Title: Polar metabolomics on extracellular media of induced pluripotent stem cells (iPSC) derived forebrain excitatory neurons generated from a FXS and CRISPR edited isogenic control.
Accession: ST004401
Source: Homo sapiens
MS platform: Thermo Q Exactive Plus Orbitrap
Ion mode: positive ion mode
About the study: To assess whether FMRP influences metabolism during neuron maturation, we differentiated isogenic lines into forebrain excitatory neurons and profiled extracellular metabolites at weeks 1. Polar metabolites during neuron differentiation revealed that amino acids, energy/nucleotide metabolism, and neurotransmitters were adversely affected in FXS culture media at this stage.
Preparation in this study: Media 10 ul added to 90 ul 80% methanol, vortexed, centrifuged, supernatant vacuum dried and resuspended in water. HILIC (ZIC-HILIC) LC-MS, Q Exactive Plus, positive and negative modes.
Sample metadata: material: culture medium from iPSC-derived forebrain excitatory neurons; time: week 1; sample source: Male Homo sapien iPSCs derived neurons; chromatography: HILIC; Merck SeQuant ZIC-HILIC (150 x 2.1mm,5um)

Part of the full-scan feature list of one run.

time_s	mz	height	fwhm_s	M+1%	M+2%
60	200.128	4.7e4	58	-	-
60	198.124	4.3e4	52	-	-
60	101.060	4.0e4	25	-	-
60	186.087	3.8e4	33	-	-
60	208.119	3.3e4	19	-	-
60	141.983	3.1e4	10	-	-
61	195.122	7.9e4	63	-	-
61	126.074	3.6e4	49	-	-
61	201.113	3.4e4	15	-	-
63	85.077	3.2e5	119	-	-
63	74.072	3.9e4	15	-	-
64	297.221	5.9e4	35	-	-
64	178.036	3.4e4	17	-	-
64	225.123	3.1e4	23	-	-
66	169.142	3.7e4	28	-	-
67	152.082	2.2e5	119	-	-
67	128.082	1.9e5	121	-	-
67	118.082	1.1e5	55	-	-
67	130.163	7.3e4	48	-	-
67	210.124	4.8e4	39	-	-
67	130.166	4.2e4	25	-	-
67	144.138	3.8e4	103	-	-
67	208.170	3.0e4	20	-	-
67	139.061	2.9e4	13	-	-
67	269.211	2.8e4	26	-	-
68	208.023	6.8e4	20	-	-
68	388.342	4.7e4	80	-	-
68	145.076	4.1e4	48	-	-
68	164.071	4.0e4	44	-	-
68	153.139	3.4e4	29	-	-
68	227.117	3.1e4	28	-	-
70	99.092	1.8e5	118	-	-
70	139.087	1.5e5	121	-	-
70	172.170	5.2e4	95	-	-
70	162.066	4.8e4	61	-	-
70	177.066	4.0e4	12	-	-
70	191.085	4.0e4	41	-	-
70	178.086	3.7e4	17	-	-
70	89.108	3.7e4	60	-	-
70	114.075	3.7e4	77	-	-
70	162.091	3.3e4	16	-	-
70	175.090	3.1e4	32	-	-
71	209.201	4.2e4	33	-	-
71	200.093	3.1e4	16	-	-
71	663.453	2.8e4	10	-	-
73	160.087	4.1e4	73	-	-
73	283.165	4.1e4	28	-	-
73	141.139	3.9e4	20	-	-
73	175.123	3.0e4	13	-	-
73	116.090	2.9e4	41	-	-
74	157.170	5.2e4	112	-	-
76	228.123	4.7e4	76	-	-
76	206.067	3.0e4	23	-	-
76	186.149	3.0e4	17	-	-
77	168.113	8.8e4	119	-	-
77	178.061	3.6e4	22	-	-
77	152.118	3.4e4	36	-	-
79	158.986	5.6e4	17	-	-
80	168.076	9.1e4	55	-	-
80	182.118	5.3e4	50	-	-
80	170.165	3.6e4	16	-	-
80	140.093	3.2e4	15	-	-
80	127.062	3.0e4	26	-	-
80	438.378	2.9e4	12	-	-
80	191.129	2.4e4	20	-	-
82	211.144	4.0e4	16	-	-
82	203.184	3.7e4	28	-	-
82	158.093	2.9e4	23	-	-
82	133.105	2.8e4	13	-	-
83	182.092	9.1e4	93	-	-
83	337.296	5.1e4	28	-	-
83	178.072	4.5e4	63	-	-
83	123.081	3.9e4	10	-	-
83	198.124	3.5e4	39	-	-
83	157.061	3.2e4	15	-	-
83	182.129	3.1e4	35	-	-
83	109.040	2.9e4	16	-	-
83	74.072	2.8e4	10	-	-
83	168.062	2.5e4	7	-	-
85	174.055	3.7e4	39	-	-
85	199.108	3.6e4	45	-	-
85	137.090	3.4e4	31	-	-
85	141.983	3.3e4	31	-	-
85	168.946	2.7e4	19	-	-
86	126.066	2.7e5	121	-	-
86	335.157	3.0e4	16	-	-
86	274.910	3.0e4	12	-	-
86	124.059	2.9e4	15	-	-
86	160.901	2.8e4	9	-	-
87	109.076	3.3e5	119	-	-
87	146.118	1.5e5	80	-	-
87	136.076	7.5e4	119	-	-
87	208.023	5.0e4	38	-	-
87	187.144	4.1e4	76	-	-
87	230.139	3.8e4	6	-	-
87	112.059	3.6e4	12	-	-
87	144.077	3.6e4	25	-	-
87	174.149	2.9e4	25	-	-
89	128.107	1.0e5	119	-	-
89	118.082	9.6e4	63	-	-
